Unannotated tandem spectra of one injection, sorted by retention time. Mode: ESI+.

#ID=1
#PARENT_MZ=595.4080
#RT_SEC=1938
m/z	norm. int.
97.0954	40.0
111.1146	47.8
117.0872	37.3
133.0852	100.0
309.1902	39.0
327.1967	29.9
339.3291	33.7
340.3294	29.0
383.3528	31.8
397.2456	29.1

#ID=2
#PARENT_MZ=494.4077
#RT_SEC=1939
m/z	norm. int.
105.0770	24.2
116.1002	18.0
130.0440	100.0
132.0506	18.7
283.1704	42.9
391.3322	66.0
392.2208	16.8
455.1302	27.1
456.3452	25.6
494.4056	52.4

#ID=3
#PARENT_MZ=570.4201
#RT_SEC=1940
m/z	norm. int.
95.0813	58.5
97.0986	44.6
133.0853	100.0
309.1856	67.9
327.1941	68.8
339.3167	84.6
353.2133	81.6
371.2288	73.5
383.3565	50.9
547.3310	65.8

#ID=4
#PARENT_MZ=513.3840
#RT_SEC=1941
m/z	norm. int.
133.0870	100.0
313.3136	39.4
327.1961	80.5
353.2128	50.3
397.2393	57.5
415.2548	26.4
471.1019	98.8
472.0986	28.4
473.0917	70.4
503.3118	45.1

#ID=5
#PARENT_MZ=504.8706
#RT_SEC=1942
m/z	norm. int.
93.0692	48.8
105.0687	50.0
116.0492	55.8
120.0798	55.8
309.2687	52.3
352.2932	51.1
360.2045	94.2
360.3258	52.3
381.9754	68.6
503.3666	100.0

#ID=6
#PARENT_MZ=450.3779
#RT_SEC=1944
m/z	norm. int.
97.0927	38.0
103.0350	69.4
117.0917	43.5
283.2300	38.0
347.3160	100.0
392.3556	46.3
397.3050	41.7
429.4185	44.4
433.2478	38.9
448.3863	65.7

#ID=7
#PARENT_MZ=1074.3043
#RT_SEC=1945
m/z	norm. int.
299.0589	32.0
355.0677	100.0
356.0701	57.0
359.0284	45.2
371.1003	81.1
372.1010	36.3
429.0890	34.8
445.1173	56.4
446.1197	29.6
1074.3040	44.3

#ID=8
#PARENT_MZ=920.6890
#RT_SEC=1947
m/z	norm. int.
95.0766	18.2
117.1052	17.8
133.0862	54.2
135.0928	22.0
277.2274	22.5
316.1259	17.4
563.4357	19.5
596.0991	20.3
905.6597	100.0
906.6439	29.2

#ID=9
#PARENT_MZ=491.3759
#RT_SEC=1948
m/z	norm. int.
93.0773	56.5
117.0879	87.1
121.0972	63.5
130.1550	100.0
283.1753	70.6
309.1920	98.8
333.2091	57.7
351.2640	65.9
399.3232	60.0
413.3368	56.5

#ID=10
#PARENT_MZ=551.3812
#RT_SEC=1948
m/z	norm. int.
97.0961	9.6
111.1207	9.7
133.0798	10.2
296.3295	12.7
297.2825	20.7
298.3437	100.0
299.3472	37.4
503.3135	9.9
547.3365	13.0
548.6051	13.6

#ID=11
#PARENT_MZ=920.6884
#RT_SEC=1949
m/z	norm. int.
117.1098	13.1
133.0851	12.0
307.2614	12.6
411.3658	12.3
441.2523	12.8
654.5723	15.4
904.6844	24.4
905.6750	100.0
906.6701	13.1
907.6096	12.6

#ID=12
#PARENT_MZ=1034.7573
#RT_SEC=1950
m/z	norm. int.
109.1038	1.2
111.1126	0.7
117.0865	1.9
133.0846	4.6
351.2464	0.6
429.0845	0.6
1017.7267	1.1
1018.7301	1.7
1019.7341	0.8
1034.7523	100.0

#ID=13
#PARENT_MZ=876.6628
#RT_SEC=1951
m/z	norm. int.
133.0917	5.4
271.7056	4.3
314.3073	7.2
471.1036	100.0
472.1140	9.0
473.1056	15.3
860.6304	13.0
861.6404	16.2
862.6049	4.3

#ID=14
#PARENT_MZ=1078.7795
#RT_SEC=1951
m/z	norm. int.
299.0544	18.8
355.0648	32.8
356.0670	23.9
357.0673	37.1
359.0453	20.9
371.0972	19.7
372.0970	38.8
373.0991	37.0
446.1120	22.9
1078.7842	100.0

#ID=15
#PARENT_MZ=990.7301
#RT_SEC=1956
m/z	norm. int.
95.0838	4.5
109.0976	3.0
111.1139	3.2
117.0865	6.3
133.0820	7.8
339.3212	4.2
973.6835	4.4
974.6986	6.4
975.6976	3.7
990.7210	100.0

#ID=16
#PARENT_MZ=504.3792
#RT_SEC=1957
m/z	norm. int.
89.0543	60.7
116.0489	57.1
177.1527	54.8
305.1519	100.0
307.2349	67.9
351.3001	54.8
388.3782	48.8
391.1685	58.3
459.2939	94.0
501.3686	85.7

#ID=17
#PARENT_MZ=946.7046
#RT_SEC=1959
m/z	norm. int.
95.0826	27.7
97.0877	29.3
109.1044	64.1
133.0812	100.0
134.0872	27.2
265.1656	26.1
315.0985	29.3
694.9675	28.8
930.6824	100.0
931.6835	88.0

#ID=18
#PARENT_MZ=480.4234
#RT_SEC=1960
m/z	norm. int.
97.0953	42.9
272.2680	30.8
285.2692	48.5
311.3058	36.9
329.2914	40.4
409.3517	33.3
439.1271	35.4
441.1278	41.9
463.3861	100.0
465.3597	52.0

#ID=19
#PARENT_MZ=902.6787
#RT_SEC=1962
m/z	norm. int.
332.1723	24.9
336.7358	23.7
499.3019	23.1
530.3079	23.1
571.0007	23.7
734.8005	28.9
799.6057	30.6
886.6456	100.0
887.6425	52.0
888.6428	39.9

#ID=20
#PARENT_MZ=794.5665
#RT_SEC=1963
m/z	norm. int.
101.0615	3.6
270.7939	3.2
371.7874	4.5
447.2419	2.6
528.2765	2.6
553.5239	2.8
657.4665	3.6
740.4460	2.6
792.5911	3.1
794.5626	100.0

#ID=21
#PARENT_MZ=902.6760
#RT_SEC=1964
m/z	norm. int.
109.0938	16.9
110.1060	23.4
112.1147	17.2
133.0814	82.3
281.0397	13.6
886.6372	45.2
887.6419	100.0
888.6400	22.1
889.6551	13.4
900.0732	13.4

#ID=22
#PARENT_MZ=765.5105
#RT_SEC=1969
m/z	norm. int.
109.1047	5.1
283.2632	5.9
307.2585	13.2
309.2545	4.7
523.3530	5.5
656.4548	5.0
669.4379	8.6
720.4330	5.2
763.5679	12.8
765.5079	100.0

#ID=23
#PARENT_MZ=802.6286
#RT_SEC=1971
m/z	norm. int.
97.0581	71.0
273.2198	100.0
281.2676	98.4
285.2941	69.4
367.3244	74.2
458.3366	79.1
539.3903	83.8
549.4518	83.8
637.6954	74.2
717.6657	77.4

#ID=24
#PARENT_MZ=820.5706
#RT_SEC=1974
m/z	norm. int.
101.0566	16.4
168.0939	22.7
283.2563	100.0
284.2683	66.3
309.2703	19.6
317.2037	23.6
326.2536	16.9
353.2248	20.0
736.5617	17.3
744.5024	17.3

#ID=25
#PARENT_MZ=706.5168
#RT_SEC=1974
m/z	norm. int.
117.0843	15.0
277.2081	11.4
311.2905	100.0
330.2371	11.0
537.3550	10.5
556.4080	10.8
669.4248	23.2
686.5196	13.3
703.5832	17.9
704.5043	59.1

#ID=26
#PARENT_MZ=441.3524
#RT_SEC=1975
m/z	norm. int.
98.9996	2.6
285.2207	1.5
291.2197	1.6
297.2643	1.6
301.2002	1.4
369.2348	1.6
422.3775	1.7
430.1905	1.4
439.3494	4.6
441.3531	100.0

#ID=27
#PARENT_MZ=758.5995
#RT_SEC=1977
m/z	norm. int.
264.1693	2.1
284.2690	1.7
291.2081	2.0
301.2636	3.7
349.2728	2.2
353.2136	2.1
371.0916	2.3
737.5080	2.1
756.5610	2.7
758.5901	100.0

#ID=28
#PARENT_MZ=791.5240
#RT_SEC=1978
m/z	norm. int.
278.6946	7.5
301.2444	6.8
319.7362	7.1
353.2688	8.1
395.3580	7.3
431.1763	8.6
479.2278	8.8
515.3326	9.0
637.9755	8.5
791.5232	100.0

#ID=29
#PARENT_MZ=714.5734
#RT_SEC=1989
m/z	norm. int.
107.0827	1.0
301.2661	4.0
306.2062	0.9
311.2839	1.1
323.2024	1.4
451.3597	1.8
492.4052	1.0
503.3090	1.0
711.5475	2.0
714.5673	100.0

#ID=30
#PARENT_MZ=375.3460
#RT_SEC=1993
m/z	norm. int.
121.0964	12.5
289.7437	13.8
296.7729	17.0
297.2289	100.0
298.2487	14.2
327.3005	15.0
330.2905	16.2
362.2355	8.9
373.1088	9.7
373.3475	17.4

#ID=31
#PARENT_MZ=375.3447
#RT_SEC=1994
m/z	norm. int.
61.9792	31.3
95.0914	91.7
107.0683	100.0
129.8478	20.8
130.1689	62.5
297.2739	45.9
311.2739	27.1
314.2976	68.8
320.1252	60.4
360.2505	79.2

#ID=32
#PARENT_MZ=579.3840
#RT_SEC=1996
m/z	norm. int.
101.0484	2.4
111.0413	3.7
285.2747	4.1
293.1721	2.0
301.2309	5.0
330.3183	2.2
398.2463	2.0
577.3524	2.1
577.6461	2.2
579.3843	100.0

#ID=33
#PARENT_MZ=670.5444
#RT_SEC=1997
m/z	norm. int.
117.0852	1.9
301.2732	20.3
302.2737	2.7
303.2842	1.9
407.3336	2.2
447.3742	5.0
459.2740	2.9
563.3764	2.0
564.3779	1.9
670.5420	100.0

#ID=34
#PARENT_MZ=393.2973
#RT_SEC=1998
m/z	norm. int.
91.0490	3.1
117.0856	4.3
133.0801	3.6
151.0982	3.1
241.2447	4.0
282.1960	4.4
297.2376	3.4
375.3407	4.9
377.3107	2.9
393.2945	100.0

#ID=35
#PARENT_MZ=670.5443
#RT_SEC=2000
m/z	norm. int.
117.0914	2.4
301.2691	11.7
303.2708	1.9
397.2906	2.0
407.3368	4.6
447.3460	2.5
448.3660	2.2
459.2693	2.6
465.3823	1.9
670.5439	100.0

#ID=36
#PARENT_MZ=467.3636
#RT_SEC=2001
m/z	norm. int.
95.0766	4.5
264.0889	3.4
419.3109	3.7
419.7816	0.7
441.0685	4.0
449.4964	2.1
464.8192	1.6
464.9435	6.0
465.2651	4.0
467.3643	100.0

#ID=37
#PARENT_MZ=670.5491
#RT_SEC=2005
m/z	norm. int.
133.0846	1.3
279.1747	1.6
283.2561	1.5
301.2721	14.5
302.2717	2.6
407.3353	3.6
447.3582	3.6
465.3716	1.4
655.5301	1.3
670.5436	100.0

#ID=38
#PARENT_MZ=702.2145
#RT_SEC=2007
m/z	norm. int.
285.0092	24.5
297.0807	22.3
299.0598	31.2
355.0670	44.9
371.0999	100.0
372.1004	33.9
373.0951	16.4
429.0906	37.7
445.1164	53.6
446.1262	16.5

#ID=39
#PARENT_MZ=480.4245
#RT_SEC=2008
m/z	norm. int.
127.1432	7.3
131.1027	19.1
257.2424	11.1
285.2816	15.3
315.2882	100.0
316.2849	18.0
329.2983	8.2
463.3932	9.6
464.3979	6.8
480.4255	36.0

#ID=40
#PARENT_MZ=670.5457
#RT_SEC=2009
m/z	norm. int.
301.2721	18.6
389.2474	2.8
407.3346	5.1
441.3139	2.1
447.2967	7.1
459.2950	2.5
563.3785	5.3
564.3551	2.4
621.4055	4.9
670.5429	100.0

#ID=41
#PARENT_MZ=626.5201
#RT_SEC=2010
m/z	norm. int.
117.0823	3.9
136.0386	4.9
283.2541	3.9
301.2701	13.5
345.2918	5.5
403.3262	5.0
404.1127	10.4
415.2495	5.4
421.4495	3.5
626.5189	100.0

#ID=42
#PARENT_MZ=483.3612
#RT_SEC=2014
m/z	norm. int.
103.0717	1.6
123.1058	1.8
283.1753	3.0
283.6985	1.9
342.1133	1.7
463.7908	1.6
465.2335	1.8
466.3705	1.9
481.4215	7.1
483.3625	100.0

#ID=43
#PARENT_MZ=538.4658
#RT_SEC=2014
m/z	norm. int.
115.0718	22.5
270.3039	18.2
327.1939	25.1
328.1890	19.6
329.2950	94.5
445.3796	16.4
460.1085	20.4
521.4276	57.5
536.3992	26.2
536.5936	100.0

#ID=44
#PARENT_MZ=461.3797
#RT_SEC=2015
m/z	norm. int.
291.1772	36.6
311.2961	84.2
333.0935	32.7
345.3276	43.6
347.1598	47.5
350.7166	36.6
358.3587	40.6
423.3537	34.6
442.3649	34.6
459.4667	100.0

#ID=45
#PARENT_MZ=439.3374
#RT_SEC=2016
m/z	norm. int.
96.0811	4.6
99.0033	4.4
117.0150	3.6
121.0985	4.1
301.2459	3.1
351.2899	4.2
367.2409	3.0
421.3448	5.5
437.3096	17.8
439.3372	100.0

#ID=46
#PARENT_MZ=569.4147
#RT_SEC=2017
m/z	norm. int.
101.0621	45.8
117.0903	44.1
302.2229	33.0
311.2922	86.6
313.2643	36.3
355.2954	34.1
362.9962	26.3
371.2183	100.0
551.4585	32.4
553.4212	37.4

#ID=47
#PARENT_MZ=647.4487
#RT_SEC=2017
m/z	norm. int.
121.0573	9.5
122.0980	10.3
272.1570	11.1
309.1830	9.3
459.2780	13.1
602.9569	9.1
628.4778	19.3
644.4874	25.4
645.4760	30.6
647.4447	100.0

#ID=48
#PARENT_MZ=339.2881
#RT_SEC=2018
m/z	norm. int.
91.0412	1.4
301.1619	3.1
321.8854	0.8
337.1824	0.7
339.2837	100.0

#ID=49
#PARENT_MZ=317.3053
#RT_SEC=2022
m/z	norm. int.
121.0771	75.0
121.9724	100.0
314.9107	27.5

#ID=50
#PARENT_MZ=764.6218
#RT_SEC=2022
m/z	norm. int.
95.0817	7.5
101.0643	12.4
255.2348	20.5
283.2607	49.9
284.2641	14.5
309.2699	20.9
753.4971	8.1
761.5879	8.2
762.5432	18.1
764.6171	100.0

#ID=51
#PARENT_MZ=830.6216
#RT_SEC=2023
m/z	norm. int.
109.0946	14.4
131.0777	16.1
287.0250	15.1
313.3225	14.1
331.1560	12.1
378.3126	13.4
379.2644	14.4
584.4440	12.8
815.6012	19.3
830.6143	100.0

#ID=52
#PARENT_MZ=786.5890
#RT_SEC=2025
m/z	norm. int.
131.0687	8.1
303.2115	10.9
357.3340	10.2
438.2028	7.6
479.3177	8.3
490.8460	9.8
620.7109	8.8
771.5735	8.3
773.5525	7.3
786.5834	100.0

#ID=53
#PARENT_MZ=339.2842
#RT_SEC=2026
m/z	norm. int.
69.0277	0.9
213.1826	1.2
271.8571	1.7
309.1455	1.2
339.2868	100.0

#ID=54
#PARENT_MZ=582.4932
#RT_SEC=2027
m/z	norm. int.
105.0653	6.7
301.2684	53.2
302.2718	5.7
315.1859	5.5
359.3017	20.5
361.3136	8.2
417.3528	5.5
441.3729	5.5
580.4729	6.9
582.4895	100.0

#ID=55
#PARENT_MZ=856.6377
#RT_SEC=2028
m/z	norm. int.
130.0361	97.9
133.0903	69.4
295.2172	87.7
297.1539	73.5
311.3243	87.7
400.2455	100.0
431.1169	67.3
533.2997	97.9
685.4836	83.7
774.4372	83.7

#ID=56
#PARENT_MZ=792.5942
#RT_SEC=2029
m/z	norm. int.
130.1564	100.0
244.2327	5.6
317.7333	5.7
319.1507	6.5
353.2303	5.9
397.3935	6.0
414.3831	6.2
420.2862	6.2
499.3721	5.2
694.9236	6.7

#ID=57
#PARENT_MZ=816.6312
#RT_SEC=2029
m/z	norm. int.
103.0433	26.6
269.7045	20.7
291.2054	28.6
344.2577	33.5
345.2870	22.2
417.7644	20.7
436.3865	22.7
523.4041	22.7
649.3837	21.2
816.6377	100.0

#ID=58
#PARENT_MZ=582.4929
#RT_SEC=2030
m/z	norm. int.
257.2555	3.1
301.2717	62.2
302.2709	12.3
319.2758	3.2
335.2715	2.8
359.3177	15.0
360.3207	4.2
377.3166	5.8
417.3606	4.0
582.4905	100.0

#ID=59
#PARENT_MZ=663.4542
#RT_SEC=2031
m/z	norm. int.
283.2610	17.5
327.0779	41.3
383.1410	27.8
439.1964	38.9
440.1996	14.8
551.3226	37.8
607.3865	95.1
608.3958	31.2
661.4630	15.7
663.4592	100.0

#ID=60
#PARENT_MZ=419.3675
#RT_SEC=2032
m/z	norm. int.
232.0388	63.0
277.2469	46.3
284.1684	83.3
295.2335	59.2
342.2589	63.0
348.2658	100.0
365.2932	77.8
365.8675	88.9
402.2018	90.7
402.3129	61.1

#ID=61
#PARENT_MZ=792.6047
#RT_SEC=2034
m/z	norm. int.
130.1568	100.0
131.1640	13.1

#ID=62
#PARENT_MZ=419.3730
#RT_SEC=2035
m/z	norm. int.
93.0637	65.2
101.0803	84.1
277.2122	100.0
291.2399	18.8
295.2346	69.6
302.3560	26.1
347.2322	44.9
357.2678	59.4
417.1152	15.9
417.2254	63.8

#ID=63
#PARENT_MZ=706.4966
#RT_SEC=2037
m/z	norm. int.
327.0759	12.9
383.1403	28.6
439.2029	51.3
440.2026	17.1
495.2623	38.3
496.2701	13.3
607.3896	17.5
663.4512	100.0
664.4509	52.6
665.4548	10.8

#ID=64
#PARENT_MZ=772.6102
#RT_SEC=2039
m/z	norm. int.
110.0594	44.0
117.0864	8.6
129.0865	6.9
292.7232	13.7
301.2683	7.4
451.3660	8.7
468.3513	8.9
495.2462	9.0
663.4606	8.7
772.6188	100.0

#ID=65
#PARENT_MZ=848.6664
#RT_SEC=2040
m/z	norm. int.
89.0552	65.5
102.1250	100.0
355.2187	78.2
407.2610	70.9
435.2561	63.6
474.0909	60.0
559.3925	60.0
608.6232	63.6
639.6591	63.6
707.5886	65.5

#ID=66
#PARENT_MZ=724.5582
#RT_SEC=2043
m/z	norm. int.
383.1425	11.0
439.1985	23.5
495.2625	12.4
607.3846	8.9
663.4503	52.3
664.4564	26.7
665.4590	9.7
685.4317	100.0
686.4321	47.9
724.5525	35.0

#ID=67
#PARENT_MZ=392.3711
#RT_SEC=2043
m/z	norm. int.
122.0508	44.6
149.1173	23.0
285.2828	40.6
343.3176	95.9
344.3249	100.0
346.9925	25.7
358.1338	28.4
375.3380	41.9
377.4648	32.4
390.2815	36.5

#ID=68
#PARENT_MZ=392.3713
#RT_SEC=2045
m/z	norm. int.
85.1014	37.8
131.1067	100.0
142.1698	44.9
147.0977	60.6
285.2726	50.4
286.2664	52.0
343.3291	28.3
375.3282	77.1
377.3177	29.1
390.2484	29.9

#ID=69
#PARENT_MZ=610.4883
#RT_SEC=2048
m/z	norm. int.
283.1638	4.6
309.2698	10.6
313.3111	12.9
357.3430	5.1
369.2076	6.3
572.5085	4.3
593.4630	10.9
595.4827	8.2
607.0832	3.8
610.4857	100.0

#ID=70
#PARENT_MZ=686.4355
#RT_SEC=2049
m/z	norm. int.
105.0663	31.2
303.1872	35.6
329.3251	42.5
387.2494	26.9
394.3410	28.7
441.2284	28.7
447.3332	30.0
503.3386	30.0
667.4709	31.9
684.5573	100.0

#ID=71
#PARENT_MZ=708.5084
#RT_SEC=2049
m/z	norm. int.
327.0768	14.3
383.1315	21.5
439.1994	38.8
440.2001	15.5
495.2640	55.0
607.3821	26.1
608.3676	10.9
663.4483	100.0
664.4537	53.6
708.5160	31.2

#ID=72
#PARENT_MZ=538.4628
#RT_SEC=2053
m/z	norm. int.
169.1896	13.0
264.2554	13.5
282.3082	18.0
299.2953	17.2
315.2949	76.6
373.3155	20.8
431.3680	14.9
536.4956	11.8
536.5933	13.0
538.4658	100.0

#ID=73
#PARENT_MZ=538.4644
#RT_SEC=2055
m/z	norm. int.
89.0531	9.5
102.1194	5.5
131.1076	24.0
275.2543	6.9
299.3096	5.5
315.2910	100.0
316.2946	10.8
373.3215	13.9
432.4025	5.5
538.4617	62.3

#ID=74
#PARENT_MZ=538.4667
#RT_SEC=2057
m/z	norm. int.
131.1083	8.4
257.2375	7.2
264.2687	4.5
315.2870	100.0
316.2873	15.5
373.3316	18.0
536.6093	7.0
538.4635	99.7

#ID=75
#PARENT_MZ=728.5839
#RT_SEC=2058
m/z	norm. int.
279.1828	3.3
299.7178	5.2
301.2660	10.9
341.3326	5.7
685.4335	40.2
686.4328	21.1
687.4335	8.7
695.3987	3.6
726.5627	6.7
728.5845	100.0

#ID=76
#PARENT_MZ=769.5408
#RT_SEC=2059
m/z	norm. int.
102.1218	40.9
334.2779	35.0
353.2023	29.1
385.3632	29.1
395.3641	19.8
623.4941	20.1
761.0111	36.8
766.5312	31.6
767.5239	41.5
769.5401	100.0

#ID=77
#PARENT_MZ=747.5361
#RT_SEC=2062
m/z	norm. int.
113.0510	45.2
295.6852	43.1
341.3372	56.8
377.7932	36.0
612.8743	38.6
663.4792	41.6
729.5596	53.8
739.4848	45.7
744.5823	47.7
745.5588	100.0

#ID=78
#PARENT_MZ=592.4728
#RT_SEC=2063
m/z	norm. int.
91.0350	33.8
122.1027	30.2
161.1297	40.3
277.2892	30.9
312.3116	37.4
315.2088	30.9
320.2761	38.1
420.4264	34.5
589.4195	72.6
590.4266	100.0

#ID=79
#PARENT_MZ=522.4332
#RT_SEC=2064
m/z	norm. int.
270.0639	94.7
270.3135	51.7
288.0747	77.2
298.3412	80.7
379.2869	43.0
386.1274	55.3
504.4020	43.0
507.4260	77.2
520.1715	100.0
520.4244	50.0

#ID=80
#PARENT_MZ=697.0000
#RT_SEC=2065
m/z	norm. int.
115.0688	56.6
273.1814	41.1
291.2156	90.3
309.2707	72.1
331.2177	50.0
349.2546	44.6
389.2464	76.0
505.3252	90.7
621.4282	48.8
679.4640	100.0

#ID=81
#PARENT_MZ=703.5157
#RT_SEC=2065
m/z	norm. int.
341.3393	31.6
383.1396	39.1
439.1985	39.4
495.2654	29.3
540.4485	30.1
559.3729	25.0
663.4443	100.0
664.4366	24.2
695.4922	28.4
703.5170	85.0

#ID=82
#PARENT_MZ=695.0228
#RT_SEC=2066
m/z	norm. int.
115.0673	43.4
262.1930	64.9
291.2123	44.2
349.2520	62.5
447.2923	93.2
505.3272	75.3
621.4079	46.2
679.4673	53.0
692.4843	50.6
693.4747	100.0

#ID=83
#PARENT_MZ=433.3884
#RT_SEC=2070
m/z	norm. int.
93.0699	35.5
94.0590	49.5
117.1012	45.8
122.0524	35.5
262.0762	32.7
263.1861	44.8
287.1682	39.3
327.0909	40.2
431.2040	43.0
431.4497	100.0

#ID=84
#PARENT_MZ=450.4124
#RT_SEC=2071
m/z	norm. int.
102.1192	26.3
105.0652	21.9
113.1267	27.5
117.0859	32.7
299.2915	100.0
300.3008	45.0
371.1653	42.6
433.3826	87.3
434.3865	21.9
448.3664	28.3

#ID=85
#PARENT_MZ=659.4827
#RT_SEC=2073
m/z	norm. int.
327.2042	42.2
341.3465	100.0
385.3613	43.6
515.3527	49.1
524.8170	35.2
529.3706	47.4
651.9572	35.6
653.4535	34.1
657.4612	62.0
659.4887	44.6

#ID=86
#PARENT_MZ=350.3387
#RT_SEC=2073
m/z	norm. int.
92.0552	6.1
96.0369	9.1
109.0993	6.0
110.0552	30.3
111.0613	5.4
322.1361	6.5
322.3144	8.5
327.0450	5.5
348.2799	6.3
350.3390	100.0

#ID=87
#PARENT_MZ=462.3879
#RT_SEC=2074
m/z	norm. int.
112.1179	3.2
127.0309	3.0
128.1479	3.3
131.0806	2.8
302.1349	3.8
351.2087	2.8
397.2465	3.5
444.4074	3.1
460.1636	3.3
462.3888	100.0

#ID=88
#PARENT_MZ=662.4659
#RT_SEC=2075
m/z	norm. int.
133.0862	63.5
283.1760	54.7
287.1633	57.9
311.2848	88.9
334.2678	75.4
336.2537	100.0
341.3422	84.9
342.3500	80.1
613.3463	54.7
662.4745	67.5

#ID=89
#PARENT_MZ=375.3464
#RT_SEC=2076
m/z	norm. int.
110.0563	66.1
121.0790	54.2
138.0674	76.2
297.2279	57.6
299.1978	100.0
303.1974	25.4
316.2527	42.4
331.2637	76.2
343.2948	64.4
373.2108	77.9

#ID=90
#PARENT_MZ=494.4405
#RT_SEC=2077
m/z	norm. int.
130.0432	23.1
131.1001	11.9
147.1041	8.7
158.0535	23.7
285.2809	22.4
329.3005	100.0
330.2998	17.5
387.3355	11.0
492.3450	10.5
494.4395	54.5

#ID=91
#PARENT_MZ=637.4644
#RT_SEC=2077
m/z	norm. int.
133.0891	43.2
276.1467	43.6
283.1802	36.5
341.3327	100.0
377.2068	35.7
397.2377	57.3
441.2620	36.9
623.4972	67.6
628.9437	38.2
634.4528	96.3

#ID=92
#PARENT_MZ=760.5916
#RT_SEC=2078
m/z	norm. int.
121.0637	8.1
283.8586	4.0
289.2514	4.6
293.2385	4.5
617.4263	17.3
743.5630	13.1
744.5576	12.4
757.6425	8.9
758.6328	7.2
760.5850	100.0

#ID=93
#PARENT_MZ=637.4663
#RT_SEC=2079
m/z	norm. int.
133.0857	71.2
265.1604	36.4
333.1785	46.6
341.3356	100.0
377.2172	30.2
385.3623	54.5
421.2302	39.9
564.3450	33.1
623.4819	39.3
635.4479	64.8

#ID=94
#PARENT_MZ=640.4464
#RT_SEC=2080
m/z	norm. int.
133.0910	55.4
254.1369	46.0
309.1910	44.1
341.3293	59.6
377.2130	83.1
421.2383	47.4
471.3211	41.8
515.3511	42.7
623.5018	100.0
637.5297	60.1

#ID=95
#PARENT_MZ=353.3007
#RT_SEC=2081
m/z	norm. int.
272.1722	72.9
293.9782	33.3
305.1978	50.0
312.1311	81.2
322.3121	52.1
336.3237	68.7
346.0281	39.6
351.0169	100.0

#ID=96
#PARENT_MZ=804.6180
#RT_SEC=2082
m/z	norm. int.
101.0672	6.5
119.0440	6.8
296.2173	6.7
311.3280	6.1
661.4379	17.5
662.4493	14.0
787.6000	17.9
788.5869	19.0
789.6119	12.8
804.6157	100.0

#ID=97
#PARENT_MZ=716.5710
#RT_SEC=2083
m/z	norm. int.
121.0622	8.7
133.0834	6.5
291.2339	6.8
447.2725	7.1
573.4072	50.9
574.4117	22.5
575.3976	7.0
699.5340	35.9
700.5327	32.5
716.5613	100.0

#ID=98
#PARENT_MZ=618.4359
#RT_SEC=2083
m/z	norm. int.
331.1664	43.4
385.3755	83.2
421.2337	42.2
563.3634	52.6
609.4210	45.1
610.4214	42.2
613.3264	46.8
614.3400	46.3
615.4330	100.0
616.4484	94.2

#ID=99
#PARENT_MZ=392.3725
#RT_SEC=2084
m/z	norm. int.
99.1217	60.0
108.0463	71.2
111.1368	60.0
113.1268	56.2
117.1078	56.2
285.2829	96.2
286.2638	67.5
320.3510	61.2
375.3441	100.0
377.3421	91.3

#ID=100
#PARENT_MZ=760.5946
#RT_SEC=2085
m/z	norm. int.
133.0836	3.6
291.2289	7.0
617.4287	29.8
618.4239	9.5
619.4324	8.7
743.5779	13.0
744.5520	11.3
757.6144	6.6
758.6124	18.0
760.5897	100.0

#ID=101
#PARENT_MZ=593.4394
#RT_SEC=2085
m/z	norm. int.
133.0892	49.6
269.2491	41.7
310.3268	57.6
314.2417	39.6
327.1918	100.0
341.3482	46.0
353.2170	71.2
547.3251	40.3
590.4396	64.0
591.4414	66.9

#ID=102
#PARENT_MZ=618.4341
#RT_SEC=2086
m/z	norm. int.
133.0844	54.0
265.1721	52.0
289.1763	46.0
308.3081	41.9
341.3381	41.9
342.3463	46.0
415.2972	34.7
421.2247	53.2
480.7754	31.1
615.4584	100.0

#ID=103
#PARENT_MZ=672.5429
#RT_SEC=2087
m/z	norm. int.
121.0608	7.6
291.2314	5.9
323.1852	4.5
341.2552	5.5
403.2427	26.6
423.3151	7.2
529.3702	100.0
530.3782	25.4
655.5143	33.7
656.5075	14.9

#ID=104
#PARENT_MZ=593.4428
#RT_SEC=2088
m/z	norm. int.
309.1960	39.8
327.2023	41.1
341.3429	100.0
342.3539	42.7
353.2116	32.4
377.2177	45.3
385.3780	32.0
421.2377	32.4
590.4427	91.9
591.4419	29.1

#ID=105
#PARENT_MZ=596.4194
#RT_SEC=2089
m/z	norm. int.
90.0518	44.4
133.0811	93.2
298.3045	43.6
333.2019	54.2
377.2300	100.0
415.2552	88.7
461.2579	61.7
579.4736	80.5
581.4771	45.9
593.4139	44.4

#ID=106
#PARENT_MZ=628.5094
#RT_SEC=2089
m/z	norm. int.
291.2180	6.9
359.1994	37.4
485.3398	100.0
486.3568	39.2
487.3684	7.5
563.3757	7.2
611.4847	28.6
612.4988	7.5
626.5045	8.3
628.5079	46.9

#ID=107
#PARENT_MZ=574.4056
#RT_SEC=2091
m/z	norm. int.
111.0401	64.2
277.2096	64.2
314.2329	100.0
372.2169	61.7
439.2678	62.9
463.2272	62.9
490.9671	85.1
543.3939	76.6
571.4641	72.9
572.4546	95.0

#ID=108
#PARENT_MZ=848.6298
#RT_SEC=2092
m/z	norm. int.
302.2440	83.1
329.2564	62.3
331.2880	62.3
390.2501	74.0
391.2189	80.5
429.0893	100.0
448.7837	68.8
463.3000	92.2
549.5643	62.3
832.6309	61.0

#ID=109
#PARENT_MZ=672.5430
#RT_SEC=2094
m/z	norm. int.
335.2494	8.5
403.2288	21.0
459.2868	6.0
529.3717	100.0
530.3708	40.8
531.3817	8.8
655.5161	38.1
656.5126	13.2
657.5064	5.3
672.5370	87.2

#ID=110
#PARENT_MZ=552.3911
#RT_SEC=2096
m/z	norm. int.
133.0820	4.5
298.3468	11.0
299.3439	12.4
417.2553	4.2
550.6227	100.0
552.3840	4.2

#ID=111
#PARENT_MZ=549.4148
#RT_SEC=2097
m/z	norm. int.
133.0818	29.2
296.3355	18.4
298.3431	100.0
299.3749	32.3
341.3430	38.9
419.2244	18.4
421.2343	49.3
531.3561	26.0
546.3911	25.3
547.3633	48.6

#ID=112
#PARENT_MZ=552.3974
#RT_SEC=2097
m/z	norm. int.
133.0819	6.9
272.1987	5.8
298.3496	11.0
341.3586	6.2
353.2134	5.5
421.2270	4.7
535.4753	4.5
549.3782	4.5
550.4044	4.2
550.6236	100.0

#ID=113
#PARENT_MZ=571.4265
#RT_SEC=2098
m/z	norm. int.
297.3081	34.6
319.2959	28.9
371.2300	42.1
371.3700	34.0
385.3649	40.3
397.2329	82.4
483.2252	30.2
553.3932	32.1
557.3207	32.7
569.4022	100.0

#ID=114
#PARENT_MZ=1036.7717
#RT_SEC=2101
m/z	norm. int.
117.1124	5.6
133.0775	11.0
170.1399	3.7
341.3240	5.8
352.8407	4.3
432.1168	3.6
517.2855	4.1
667.5315	4.3
751.4667	3.6
1036.7655	100.0

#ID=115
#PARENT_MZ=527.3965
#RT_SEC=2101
m/z	norm. int.
315.2780	53.0
327.2122	100.0
353.2038	65.0
397.2343	50.0
421.2194	53.0
459.2740	54.0
466.2927	51.0
493.4067	48.0
524.5895	53.0
525.3131	87.0

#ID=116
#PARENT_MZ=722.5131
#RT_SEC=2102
m/z	norm. int.
117.0861	5.5
302.2033	5.2
309.2423	5.8
331.1903	5.4
349.2471	7.0
389.2379	4.5
447.2986	4.2
621.4210	4.5
679.4775	3.8
722.5172	100.0

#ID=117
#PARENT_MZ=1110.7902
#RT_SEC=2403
m/z	norm. int.
158.9650	10.8
430.9126	100.0
431.9107	9.3
566.8866	33.6
702.8581	17.1
838.8395	48.7
839.8410	5.8
974.8048	5.5

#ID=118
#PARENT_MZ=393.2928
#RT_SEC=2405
m/z	norm. int.
121.0248	15.4
276.1585	12.4
281.1649	10.0
330.3239	3.3
351.2964	16.4
377.1756	13.0
377.3391	8.0
391.2783	12.7
391.4422	11.7
393.2938	100.0

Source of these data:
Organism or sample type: Bacteria (unidentified marine isolate)
MS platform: micrOTOF-Q II
Study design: Marine bacteria isolates were grown in A1 liquid medium and extracted with ethyl acetate for molecular networking. Isolates are annotated with insecticidal and cytotoxic activity and origin.
Extract: ethyl acetate
Method: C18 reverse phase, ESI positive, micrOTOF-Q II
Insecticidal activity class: C
Medium: A1 liquid medium
Material: bacterial culture extract
Project: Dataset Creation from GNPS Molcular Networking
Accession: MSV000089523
